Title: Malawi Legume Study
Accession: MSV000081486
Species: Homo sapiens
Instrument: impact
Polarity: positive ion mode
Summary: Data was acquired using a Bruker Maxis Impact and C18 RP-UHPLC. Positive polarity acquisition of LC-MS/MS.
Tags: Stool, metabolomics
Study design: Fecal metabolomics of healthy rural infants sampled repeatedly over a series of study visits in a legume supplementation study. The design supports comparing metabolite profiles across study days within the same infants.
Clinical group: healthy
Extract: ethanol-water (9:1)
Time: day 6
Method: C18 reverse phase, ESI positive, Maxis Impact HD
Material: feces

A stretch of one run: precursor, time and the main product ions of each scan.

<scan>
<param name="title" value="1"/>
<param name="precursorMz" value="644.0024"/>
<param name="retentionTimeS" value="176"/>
<mzs>644.0068 641.4830 640.9993 640.8970 609.1049 603.0499 602.0150 586.0133 582.0062 575.9788 568.3151 545.0087 541.7996 525.5311 523.2389 483.1353 476.0104 455.8511 402.4496 377.4349 345.9720 344.0375 331.0581 331.0143 311.9311 304.2128 303.1816 288.9283 287.9475 281.0652 246.9238 196.9126 159.1226 143.0734 101.0679 80.9454</mzs>
<intensities>100 4 16 3 3 3 15 3 4 4 3 3 3 4 3 3 4 4 4 3 3 4 4 3 3 3 4 4 3 4 6 3 3 3 3 3</intensities>
</scan>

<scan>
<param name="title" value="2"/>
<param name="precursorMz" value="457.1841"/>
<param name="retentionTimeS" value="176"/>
<mzs>454.7315 454.2231 438.7154 423.1749 422.2167 413.4782 393.9683 377.1035 354.0848 338.1100 334.1042 333.0971 332.2171 332.0987 331.0766 315.1096 314.0922 287.1418 272.0730 255.0936 243.9380 227.9312 225.1566 222.9954 193.0980 185.0988 172.0885 164.0675 163.0810 154.0984 137.0569 137.0262 136.0744 122.0974 119.0716 81.9340</mzs>
<intensities>4 4 4 4 5 4 6 5 5 4 5 11 4 100 4 5 6 5 6 4 4 4 5 6 10 4 9 6 4 4 5 4 9 4 5 5</intensities>
</scan>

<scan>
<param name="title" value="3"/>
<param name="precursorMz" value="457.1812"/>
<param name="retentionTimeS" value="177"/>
<mzs>457.1807 455.2441 455.2084 453.9918 438.2360 419.2498 414.9830 402.4612 393.4323 383.7332 379.0810 378.2598 364.1231 362.0981 360.9713 357.0683 335.7812 333.0994 333.0185 332.0997 326.0925 315.9763 314.0913 303.1728 301.1539 248.9089 209.0860 207.0583 197.1328 164.0728 164.0392 156.0832 153.0237 116.0825 95.1007 86.0949</mzs>
<intensities>9 15 6 6 9 8 6 7 7 6 6 8 11 6 7 6 8 29 8 100 6 7 15 13 7 6 9 7 6 22 7 6 6 6 7 6</intensities>
</scan>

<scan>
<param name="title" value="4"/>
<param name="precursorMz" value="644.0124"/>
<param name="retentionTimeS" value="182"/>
<mzs>644.0059 641.5085 641.0137 640.9576 640.4956 603.0317 602.0168 582.0566 561.9969 555.8600 539.0213 533.0467 526.1754 525.3058 467.4859 455.9800 446.9047 436.0860 411.3738 405.9222 387.1161 365.0638 358.8138 339.1758 332.9744 332.7585 330.1712 310.7943 290.9207 258.2788 246.9588 243.1433 243.0654 212.1349 173.1304 83.0200</mzs>
<intensities>100 12 14 3 4 4 13 3 3 2 3 2 3 4 3 4 4 2 4 4 2 4 2 2 3 3 3 3 4 4 3 3 3 3 2 2</intensities>
</scan>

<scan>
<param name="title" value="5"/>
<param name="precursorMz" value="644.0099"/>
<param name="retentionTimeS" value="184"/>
<mzs>644.0112 642.4208 641.8009 641.5081 641.3459 641.0048 640.9470 636.1565 613.3398 603.0165 602.0099 598.1520 582.0252 569.7288 560.1276 528.9423 520.0045 512.9818 503.1302 500.1484 489.9679 479.0873 457.9835 456.2741 429.0161 421.1617 414.1799 347.0055 330.1561 320.9903 297.0845 275.1330 212.9079 202.0254 185.0386 162.0546</mzs>
<intensities>100 2 2 5 5 22 2 2 2 2 7 2 3 2 2 2 2 2 3 2 3 2 2 2 2 2 2 2 2 3 3 2 2 3 2 3</intensities>
</scan>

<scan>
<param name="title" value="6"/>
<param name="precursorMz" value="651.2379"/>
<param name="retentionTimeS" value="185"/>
<mzs>618.5522 613.8563 613.2495 593.8265 574.9515 573.0874 561.1970 542.7819 540.7858 531.9230 527.1301 425.1041 415.0618 391.1365 383.1962 371.1573 367.8717 353.1653 339.1094 338.8216 338.1023 337.1049 335.1161 332.0881 318.2089 300.1488 259.1035 248.8296 236.0514 233.1191 221.0146 193.1266 189.0075 187.1062 151.0361 141.1371</mzs>
<intensities>6 6 7 12 7 7 10 7 8 7 6 9 6 7 9 12 6 6 7 10 22 100 7 7 9 9 8 6 8 9 9 7 7 8 7 9</intensities>
</scan>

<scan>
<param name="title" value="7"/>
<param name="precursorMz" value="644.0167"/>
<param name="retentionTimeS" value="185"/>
<mzs>644.0144 641.9880 641.5129 641.1169 641.0073 637.9698 637.9271 635.8318 603.0229 602.9699 602.0265 578.0274 551.0675 549.7458 541.9356 539.7917 534.3259 523.0214 514.1072 484.8953 484.0024 480.8025 474.8300 473.9859 435.9760 407.2271 401.0861 389.1645 374.1641 256.0183 243.1255 217.1019 199.1008 187.0850 146.9985 125.9913</mzs>
<intensities>100 5 4 2 19 2 2 2 3 2 7 2 3 2 2 2 2 2 2 2 2 2 3 2 2 2 2 2 2 2 2 2 2 2 2 2</intensities>
</scan>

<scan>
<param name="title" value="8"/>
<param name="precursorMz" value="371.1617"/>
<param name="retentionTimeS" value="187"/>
<mzs>371.1649 369.1681 360.0041 358.0136 350.0078 340.0092 338.9875 330.0106 329.0180 328.6869 294.3063 292.0267 290.1186 273.0758 271.9777 247.9651 247.9320 242.2416 241.0930 230.9769 191.1089 169.9567 168.0589 159.0115 145.0930 101.0459 85.0475</mzs>
<intensities>100 8 17 8 9 11 11 12 16 9 10 9 13 11 9 10 20 10 11 9 13 9 13 12 12 10 12</intensities>
</scan>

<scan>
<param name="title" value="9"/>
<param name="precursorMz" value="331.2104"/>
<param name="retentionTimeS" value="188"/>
<mzs>331.2102 329.2839 329.1969 329.1084 312.1531 311.2220 302.0204 289.1040 279.0623 271.2629 252.1442 250.0371 246.0399 233.1369 215.0286 203.1130 186.9977 184.9652 173.9633 169.1219 166.0843 165.1089 158.1293 158.0602 150.0600 149.0589 149.0171 138.0934 137.0548 136.9756 134.0246</mzs>
<intensities>100 2 16 2 2 3 2 2 2 2 3 1 2 2 3 2 2 2 2 3 2 2 1 2 4 55 2 2 3 2 1</intensities>
</scan>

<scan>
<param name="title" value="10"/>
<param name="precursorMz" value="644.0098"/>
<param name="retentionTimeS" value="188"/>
<mzs>644.0127 642.3390 641.4985 641.3406 641.0906 640.9954 636.6572 622.0387 602.0253 582.0046 544.3644 532.7163 528.2333 505.1297 501.9655 471.3296 462.0194 455.9919 435.9925 434.6758 411.9152 404.1913 403.1983 390.9501 385.8473 365.9266 317.9978 317.0676 308.9915 308.9420 246.9187 194.0385 188.1387 150.0997 131.0871 126.0557</mzs>
<intensities>100 3 3 4 3 15 4 3 19 4 4 4 3 3 3 3 3 3 4 7 4 3 3 3 3 3 3 4 4 4 3 5 3 4 3 3</intensities>
</scan>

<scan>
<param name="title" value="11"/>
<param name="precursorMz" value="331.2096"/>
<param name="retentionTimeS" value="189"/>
<mzs>331.2113 329.1922 326.9754 323.0458 321.6681 320.0016 315.1373 313.0152 306.9001 297.1486 293.2096 289.0583 284.1345 280.2316 279.8033 273.1410 271.1438 267.0880 263.0835 230.0438 210.1263 192.8859 191.1336 187.0105 181.1274 180.1047 175.1146 159.1086 155.0884 155.0328 150.0587 149.0604 149.0096 141.0661 111.0447 98.9837</mzs>
<intensities>100 9 2 2 2 1 1 1 1 2 2 2 4 2 2 2 3 2 3 1 1 2 2 2 2 2 3 1 2 2 2 31 3 1 2 2</intensities>
</scan>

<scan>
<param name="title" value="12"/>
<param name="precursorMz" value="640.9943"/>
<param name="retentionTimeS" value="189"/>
<mzs>640.9998 639.3542 611.1082 602.0167 582.0074 531.5208 529.3503 525.2085 509.0818 508.9558 494.9066 482.9167 480.1978 478.9767 440.0986 431.2759 431.1244 403.2399 398.2609 373.9599 358.1274 287.9856 272.9748 267.9445 267.1193 266.9347 259.1563 257.9603 246.9176 222.1190 211.1421 199.1086 194.0405 181.0719 130.0696 90.9784</mzs>
<intensities>100 23 21 49 24 26 19 16 22 19 18 20 18 22 17 18 21 18 20 22 27 22 17 24 35 16 20 20 20 18 17 21 19 17 24 19</intensities>
</scan>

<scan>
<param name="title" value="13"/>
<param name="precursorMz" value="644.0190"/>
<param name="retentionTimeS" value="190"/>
<mzs>642.3704 642.3190 641.5062 641.0015 637.9818 622.0240 602.0214 600.7644 582.0123 578.7791 562.0156 540.0235 533.9426 518.0298 495.5434 493.9597 477.9802 464.0928 455.9394 415.9610 354.1992 327.0439 282.1069 275.1779 268.0587 264.9605 262.1137 259.0829 245.9448 225.9958 212.9191 192.8845 166.0491 156.0800 150.0282 116.0721</mzs>
<intensities>13 10 46 52 11 10 100 10 46 9 29 10 10 11 11 9 17 10 10 10 14 9 14 10 9 10 10 11 9 10 10 15 9 11 11 10</intensities>
</scan>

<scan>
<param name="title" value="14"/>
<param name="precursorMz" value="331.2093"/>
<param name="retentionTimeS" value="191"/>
<mzs>331.2091 329.1974 320.9590 315.1291 314.1741 312.1365 311.2020 311.1476 309.0840 308.8781 307.8873 300.1914 289.1143 284.0975 279.0286 271.1617 265.0266 259.9812 255.2100 243.1423 224.0513 213.0600 209.0485 199.0935 186.0885 186.0576 185.0738 182.1111 166.0444 150.0626 149.0590 149.0387 143.0905 105.0353 91.0530 85.0293</mzs>
<intensities>100 10 2 4 2 2 2 2 2 2 2 2 1 2 2 2 3 2 3 1 2 2 2 2 2 3 2 2 1 3 53 3 2 1 2 2</intensities>
</scan>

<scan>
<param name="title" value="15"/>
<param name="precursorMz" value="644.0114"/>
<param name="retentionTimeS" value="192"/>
<mzs>644.0079 642.0004 641.5000 641.1428 640.9977 640.8434 622.0400 603.0271 602.0258 584.1969 582.0215 567.7855 564.0362 534.4493 529.0082 489.2467 474.4435 423.2637 420.9999 414.9573 357.3962 357.1900 345.1843 342.2198 326.9965 323.1469 271.9882 252.9284 252.8748 251.0797 246.9791 232.9034 226.9141 206.9800 198.0714 138.0579</mzs>
<intensities>100 3 11 4 10 2 3 4 5 2 2 2 2 2 2 2 2 2 2 2 2 2 2 2 2 2 2 2 2 2 2 3 2 2 2 2</intensities>
</scan>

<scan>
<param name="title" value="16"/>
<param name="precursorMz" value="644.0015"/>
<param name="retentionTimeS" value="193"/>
<mzs>644.0103 641.9940 641.4971 641.0091 637.9648 636.1723 622.0236 602.0313 582.0101 562.0256 542.0130 540.0097 513.4534 512.5095 479.8912 449.2578 444.5154 443.3748 375.7910 373.9740 372.0057 371.9756 351.0336 320.9460 320.2188 248.9092 247.9296 247.0837 240.1173 238.9027 226.1175 217.0719 195.1020 182.0789 167.0009 153.0526</mzs>
<intensities>100 4 4 15 4 4 7 10 6 4 5 6 4 4 4 4 5 4 4 4 5 4 4 4 4 4 3 3 3 6 4 5 4 3 4 4</intensities>
</scan>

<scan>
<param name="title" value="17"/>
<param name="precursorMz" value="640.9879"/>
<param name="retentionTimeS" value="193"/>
<mzs>637.9548 637.1827 622.0414 619.9991 603.0356 602.0185 571.7034 562.0045 549.2401 528.8580 518.0099 517.2453 513.4309 506.5903 478.9708 478.8105 467.0758 454.8209 447.9567 444.0794 433.9801 394.8902 345.1722 328.9346 311.9537 309.0149 272.0109 270.9568 254.9254 213.0969 203.0147 197.0571 174.9972 171.0271 136.0741 120.0764</mzs>
<intensities>32 57 45 33 36 100 39 49 39 35 35 51 33 43 33 35 57 38 32 35 39 32 42 59 65 35 33 39 67 42 32 33 32 30 30 45</intensities>
</scan>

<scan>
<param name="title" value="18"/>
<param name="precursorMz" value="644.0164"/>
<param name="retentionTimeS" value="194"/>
<mzs>644.0092 641.4899 641.0068 622.8618 613.0642 610.1143 604.0300 602.0228 597.2835 567.8243 566.2683 557.1924 530.1010 518.8068 505.2654 500.0070 458.0511 455.2057 453.2288 433.1568 398.0034 396.2243 384.1057 371.9625 313.1172 312.9938 283.1165 282.0536 279.8935 258.9808 241.9377 224.9819 218.0806 208.0500 202.1329 147.1170</mzs>
<intensities>100 9 21 4 5 5 4 22 6 5 6 4 4 5 7 5 6 6 5 5 8 4 6 5 4 4 5 5 4 4 5 5 5 4 4 5</intensities>
</scan>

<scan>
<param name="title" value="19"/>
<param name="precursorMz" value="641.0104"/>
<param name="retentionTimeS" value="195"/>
<mzs>641.0046 638.3723 634.4210 633.9558 622.0307 602.0294 601.9258 593.4280 583.0106 582.0203 559.0131 534.6514 531.8831 527.9396 518.0921 482.1008 427.1015 399.2388 381.8739 378.9589 340.9382 323.0774 318.0077 307.9579 283.1294 272.0652 270.9821 248.9212 213.0895 184.9583 179.1118 174.0040 167.9979 149.0550 147.0477 86.0955</mzs>
<intensities>99 21 24 18 23 100 24 18 25 22 19 26 24 20 18 23 19 18 17 23 18 17 23 20 26 18 17 23 33 18 23 19 21 20 23 19</intensities>
</scan>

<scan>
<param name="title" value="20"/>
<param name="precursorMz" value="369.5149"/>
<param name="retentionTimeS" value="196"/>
<mzs>367.2064 362.1371 359.2441 358.1305 349.0141 348.6706 348.0002 341.9865 341.0204 338.7034 338.6712 332.3299 331.9657 328.9950 318.9981 306.9360 297.9910 294.0777 269.9984 269.9362 265.9510 248.9875 247.9334 241.9395 228.9986 227.9205 208.9618 169.1015 163.0760 158.0681 142.0790 120.0776 99.8672</mzs>
<intensities>65 44 38 47 77 53 100 42 45 42 45 44 89 45 59 41 67 41 59 50 44 52 38 38 39 39 39 44 74 44 42 80 44</intensities>
</scan>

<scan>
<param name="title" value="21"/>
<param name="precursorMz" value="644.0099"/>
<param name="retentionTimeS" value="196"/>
<mzs>644.0120 642.3630 641.5020 641.0046 626.3416 602.0155 598.7607 595.0021 566.0176 534.2225 524.0897 503.5044 484.2438 438.0559 430.3618 402.4077 402.0227 382.9532 370.9373 367.8970 347.0782 339.1095 328.0703 318.1955 294.1469 290.8918 273.1191 252.8950 252.1013 247.9947 225.9965 225.0399 179.0035 133.1010 129.0356 127.0004</mzs>
<intensities>100 4 3 15 3 15 4 3 3 3 3 4 4 3 3 4 4 3 5 3 3 3 3 4 4 5 4 7 3 4 4 3 3 3 3 3</intensities>
</scan>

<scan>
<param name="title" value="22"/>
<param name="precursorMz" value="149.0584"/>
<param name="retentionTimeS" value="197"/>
<mzs>149.0584 146.0353 139.0225 131.0106 130.0485 121.0775 105.0332 87.0380</mzs>
<intensities>100 6 6 6 6 5 13 6</intensities>
</scan>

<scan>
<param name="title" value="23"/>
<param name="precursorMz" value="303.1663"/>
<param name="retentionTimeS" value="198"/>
<mzs>301.1376 285.1324 271.0796 267.1253 257.1248 256.0957 242.0943 232.0917 230.0162 228.1089 218.9432 215.0256 212.9217 211.1003 207.1057 204.0464 200.9650 197.1191 189.0697 181.1054 181.0676 180.1019 180.0773 179.9033 175.0338 174.9657 166.9469 159.0114 157.0216 151.9780 145.0614 138.0965 136.0732 134.0975 124.0758 115.0775</mzs>
<intensities>17 8 5 11 6 6 5 6 6 8 6 5 6 12 8 5 5 6 5 18 10 100 14 6 7 6 6 6 8 6 7 8 6 6 27 6</intensities>
</scan>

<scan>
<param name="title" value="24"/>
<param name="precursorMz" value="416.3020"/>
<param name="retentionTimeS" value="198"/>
<mzs>416.2999 414.2649 414.1844 411.9849 410.7978 399.0724 385.4396 368.1763 343.1389 341.2000 338.7833 317.1754 317.0807 312.1159 308.9350 277.1752 255.0702 252.0691 246.0166 245.0682 244.9792 227.0659 210.1119 207.0534 182.1272 173.1303 171.0232 165.0718 154.9297 151.0140 147.1186 121.1015 116.0678 95.0861 85.0264 81.0438</mzs>
<intensities>100 19 7 7 8 7 11 7 7 6 7 9 10 7 7 7 9 7 6 7 8 7 7 9 10 11 9 7 6 6 7 11 8 8 6 8</intensities>
</scan>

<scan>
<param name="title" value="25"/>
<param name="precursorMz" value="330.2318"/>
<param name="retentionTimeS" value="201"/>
<mzs>330.2281 315.1884 313.1631 297.1070 293.2055 288.1350 279.9263 277.0882 272.0879 265.0657 264.0641 260.0615 259.2253 252.9049 246.0406 245.9090 231.1110 216.0667 198.1272 197.0079 191.1018 183.0438 181.1179 150.0649 149.0592 149.0164 127.1097 121.1008 105.0331 86.0945</mzs>
<intensities>66 7 11 7 5 6 10 9 6 5 6 5 9 6 6 5 7 7 5 7 6 5 5 7 100 7 16 7 13 7</intensities>
</scan>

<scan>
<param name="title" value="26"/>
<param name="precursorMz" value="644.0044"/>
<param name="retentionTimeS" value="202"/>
<mzs>644.0117 642.0123 641.5013 641.3734 641.0000 634.0911 632.5329 622.0437 602.0134 599.9267 592.5460 576.1442 550.9096 546.0331 518.0147 511.0987 503.2284 498.0010 484.7934 441.1036 407.0759 402.2894 393.9917 347.9448 329.9638 314.0780 308.0784 278.1008 277.0363 259.1202 246.9213 207.0661 195.0453 171.1270 166.1441 160.9926</mzs>
<intensities>100 2 3 2 11 3 2 4 4 2 2 3 2 2 2 2 3 3 2 2 2 2 2 2 2 3 2 2 2 2 2 2 3 3 2 3</intensities>
</scan>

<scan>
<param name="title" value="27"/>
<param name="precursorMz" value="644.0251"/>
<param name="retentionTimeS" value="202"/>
<mzs>642.2690 642.0012 641.5092 641.3006 641.0003 640.9326 626.3306 626.1774 615.9868 610.6216 602.0144 578.8293 558.9101 540.3206 539.9991 538.0175 495.6707 495.2620 475.1165 460.0933 423.9094 393.9574 363.7958 328.9951 314.9776 314.0762 312.0473 292.1100 285.0757 268.0629 261.1614 229.9571 204.1229 200.0811 159.1148 93.0718</mzs>
<intensities>16 40 27 24 100 20 17 16 18 19 53 15 15 20 29 16 17 16 16 15 15 18 17 19 15 16 24 15 18 17 20 15 17 16 16 19</intensities>
</scan>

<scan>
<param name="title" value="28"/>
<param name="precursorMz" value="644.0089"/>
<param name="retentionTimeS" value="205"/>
<mzs>644.0138 642.0281 641.4824 641.0054 626.3535 619.3574 618.3915 602.0215 562.5599 561.9056 537.0129 523.5931 520.0089 517.7740 506.9502 497.0721 483.2599 476.8620 467.1115 457.2019 443.2354 371.9642 339.1292 330.9305 300.0018 266.0807 243.2328 243.1461 219.1373 174.8872 170.9511 143.0825 136.0649 135.1061 133.0801 125.1015</mzs>
<intensities>100 3 2 13 3 2 2 7 2 2 2 2 2 2 2 2 2 2 2 2 2 2 3 2 2 3 2 2 2 2 2 2 2 2 2 2</intensities>
</scan>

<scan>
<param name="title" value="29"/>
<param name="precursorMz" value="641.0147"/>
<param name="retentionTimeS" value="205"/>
<mzs>641.0057 612.2236 602.3027 602.0085 601.9325 601.2672 590.8192 586.2319 581.7645 555.5692 525.4211 516.1986 491.9477 491.7472 485.7206 450.9784 432.4338 410.8958 397.1597 350.9525 337.1566 312.0255 309.9479 309.2693 300.9939 286.9541 267.1581 261.0123 257.0758 193.0874 182.9712 180.1024 147.1063 125.0354 110.0732 89.0791</mzs>
<intensities>100 16 18 37 16 21 18 17 29 24 18 16 16 16 28 21 16 20 21 17 18 17 18 18 18 29 25 16 27 24 21 17 21 18 19 19</intensities>
</scan>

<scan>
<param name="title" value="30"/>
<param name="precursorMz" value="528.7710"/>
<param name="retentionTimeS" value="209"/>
<mzs>528.7691 525.7563 525.0125 511.2724 510.1581 509.1883 498.0006 477.9855 457.7160 457.6796 457.1986 450.2802 438.0695 434.3994 423.2328 416.3469 412.3053 398.3435 353.1121 336.2279 331.1402 327.2002 303.0701 271.1248 267.1738 262.1194 255.2057 221.0226 220.1174 202.9978 197.0734 175.1443 161.0020 149.1364 137.1324 125.0882</mzs>
<intensities>100 8 8 8 8 9 8 7 10 10 8 7 8 8 9 8 7 9 7 7 8 7 11 8 7 6 8 7 7 9 7 7 8 8 8 7</intensities>
</scan>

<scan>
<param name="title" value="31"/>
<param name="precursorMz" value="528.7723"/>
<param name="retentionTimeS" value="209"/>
<mzs>528.7776 526.2394 520.2711 515.6558 509.1472 506.2939 491.2397 482.3447 462.7667 457.6727 432.9027 419.2104 416.3558 406.3925 401.9927 363.1280 331.2126 313.9683 297.1364 260.0397 239.0962 206.1148 203.0669 197.0940 183.0536 175.1084 163.1412 163.0518 159.1215 159.0866 159.0112 147.0382 145.1023 133.0159 97.0263 85.0255</mzs>
<intensities>100 6 14 14 8 7 12 7 7 7 7 8 9 6 7 9 7 7 6 9 9 8 7 8 9 8 7 7 10 7 6 8 7 7 9 6</intensities>
</scan>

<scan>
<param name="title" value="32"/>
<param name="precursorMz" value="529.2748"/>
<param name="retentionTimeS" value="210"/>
<mzs>529.2744 523.1042 520.7535 519.7674 514.2946 511.2727 507.2979 503.2379 497.2752 491.3287 485.0875 483.3544 481.4746 457.6934 447.0483 439.8338 435.0926 433.2109 429.1937 423.2765 423.2332 417.0191 416.3508 411.2747 326.9753 320.0605 251.1223 247.0509 219.0887 215.1252 195.9812 140.0833 136.0760 133.0969 120.0822 106.1388</mzs>
<intensities>100 9 9 14 9 9 10 9 9 11 10 10 9 11 13 9 11 12 11 9 10 10 26 14 10 10 11 8 9 9 11 10 19 11 15 16</intensities>
</scan>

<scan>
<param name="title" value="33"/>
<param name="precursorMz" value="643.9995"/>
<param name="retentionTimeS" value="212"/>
<mzs>641.5156 641.3712 641.0057 635.4103 626.3874 603.0276 602.0240 601.9767 591.5455 563.0195 540.0273 527.3313 518.0000 488.2824 481.2318 444.2104 409.0569 389.0496 388.8937 379.1221 334.0919 331.9539 329.1683 318.9874 308.9432 299.1425 279.0387 259.0855 234.9106 222.1511 199.1069 185.1638 171.0799 149.0559 133.0767 118.0690</mzs>
<intensities>30 19 100 19 23 29 86 19 22 19 19 30 23 37 19 18 20 17 20 20 18 22 20 19 20 21 27 19 19 19 17 19 19 17 24 19</intensities>
</scan>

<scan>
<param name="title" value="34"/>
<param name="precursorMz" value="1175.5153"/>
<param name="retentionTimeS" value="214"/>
<mzs>1170.5441 1150.7168 1149.5363 1149.4607 1148.5234 1148.2670 1147.5221 1147.3715 1140.4170 1136.5243 1129.5009 985.4709 965.8884 887.5377 777.3474 762.4186 741.0369 689.7508 665.3973 653.1001 647.8932 622.0464 587.3567 545.5317 520.8846 474.2956 429.8600 377.0420 372.0708 353.0370 346.3761 280.0443 279.0387 203.0338 201.0014 157.1007</mzs>
<intensities>8 6 27 7 53 10 100 12 7 7 15 7 9 7 6 8 8 7 6 10 7 7 7 8 8 7 8 35 8 10 6 16 27 11 7 9</intensities>
</scan>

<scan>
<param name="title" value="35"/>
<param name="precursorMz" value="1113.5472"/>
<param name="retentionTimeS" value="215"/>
<mzs>1113.5568 1010.0134 1007.5068 1005.1797 1002.5217 995.9114 993.0050 982.8305 907.0468 802.0222 777.4785 776.4683 775.4597 775.3994 761.5709 746.8054 726.2783 714.3361 700.9903 689.5596 670.1455 634.2869 622.0551 572.3489 475.0145 449.1515 434.4004 432.1720 399.8140 380.0113 362.0574 361.0786 269.0647 219.1736 185.0429 98.0365</mzs>
<intensities>100 9 6 6 7 6 7 11 7 6 7 9 33 11 7 8 6 6 8 6 6 7 7 6 7 7 6 6 7 6 6 13 10 7 7 8</intensities>
</scan>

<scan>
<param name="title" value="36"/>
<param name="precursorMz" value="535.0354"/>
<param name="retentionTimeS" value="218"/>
<mzs>535.0363 533.2353 509.2505 494.0256 477.2274 427.2297 421.2484 352.9586 349.9861 348.9754 333.2396 321.0023 319.9909 311.9754 303.9796 302.9892 300.9812 261.9851 253.1150 243.1914 240.1247 232.9369 227.1447 221.1269 207.0648 201.9630 188.0745 183.9540 181.9594 178.0051 176.0844 171.0696 167.9807 154.9496 119.0910 115.0472</mzs>
<intensities>100 11 15 13 12 9 9 11 25 23 10 9 18 10 15 52 10 12 12 9 9 12 10 9 11 18 33 9 10 11 10 9 9 10 12 14</intensities>
</scan>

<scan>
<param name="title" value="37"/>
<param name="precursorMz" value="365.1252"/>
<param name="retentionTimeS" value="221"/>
<mzs>343.1678 342.9488 335.2050 332.0725 327.1812 326.1274 324.6671 324.1449 323.9888 318.7079 315.1374 314.1281 313.2223 307.1213 303.1507 295.2231 291.0302 274.0632 265.1450 257.0157 254.1149 244.0983 243.9358 226.1739 215.7535 212.9742 205.9169 185.0153 148.0848 140.9969 135.0026 133.9644</mzs>
<intensities>31 47 24 36 46 31 36 100 31 34 36 24 34 41 39 24 27 27 27 53 43 24 31 39 36 30 43 29 43 30 36 26</intensities>
</scan>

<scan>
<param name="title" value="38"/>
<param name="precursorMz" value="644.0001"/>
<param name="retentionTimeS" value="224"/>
<mzs>644.0062 627.3929 602.0312 587.2587 585.2228 561.8826 544.2820 532.0546 497.4524 491.9839 487.5436 485.1664 465.2842 457.2710 438.4553 410.0502 376.9890 372.2011 364.1400 352.9554 349.8361 341.0402 335.0794 334.1583 303.2235 296.0892 283.2033 273.9243 265.9248 255.1166 246.1097 209.0767 182.0906 181.1039 177.0554 138.0567</mzs>
<intensities>100 6 18 5 8 5 5 5 7 7 6 6 7 6 6 6 5 5 6 5 6 5 7 5 8 5 5 5 6 5 5 5 7 6 8 7</intensities>
</scan>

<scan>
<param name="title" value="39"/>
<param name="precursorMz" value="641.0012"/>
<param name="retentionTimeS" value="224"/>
<mzs>641.0062 634.3109 619.2646 618.5795 610.1979 602.0221 542.0024 526.2896 515.1298 497.0729 495.5931 486.1295 467.0964 464.2398 439.2079 430.2087 425.0726 424.4298 377.1324 366.0171 357.9924 336.9359 330.1472 327.2327 327.1432 325.1591 318.1029 273.0334 251.0909 249.8707 245.9733 233.1545 224.9278 211.0199 136.0508 124.0724</mzs>
<intensities>100 28 22 21 26 97 23 25 22 28 29 31 23 25 22 25 29 25 22 29 27 22 23 32 23 22 32 32 22 24 26 25 21 24 20 24</intensities>
</scan>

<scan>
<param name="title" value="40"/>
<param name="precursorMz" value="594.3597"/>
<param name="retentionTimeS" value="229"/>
<mzs>592.3221 591.3158 468.2476 467.2398 466.2266 345.1748 344.1689 343.1666 342.1550 283.1466 269.1278 265.1342 225.1355 211.1218 177.1129 165.0743 164.0717 155.0989 133.0857 89.0607</mzs>
<intensities>40 52 2 5 4 5 27 100 2 3 3 2 3 4 4 2 4 3 6 8</intensities>
</scan>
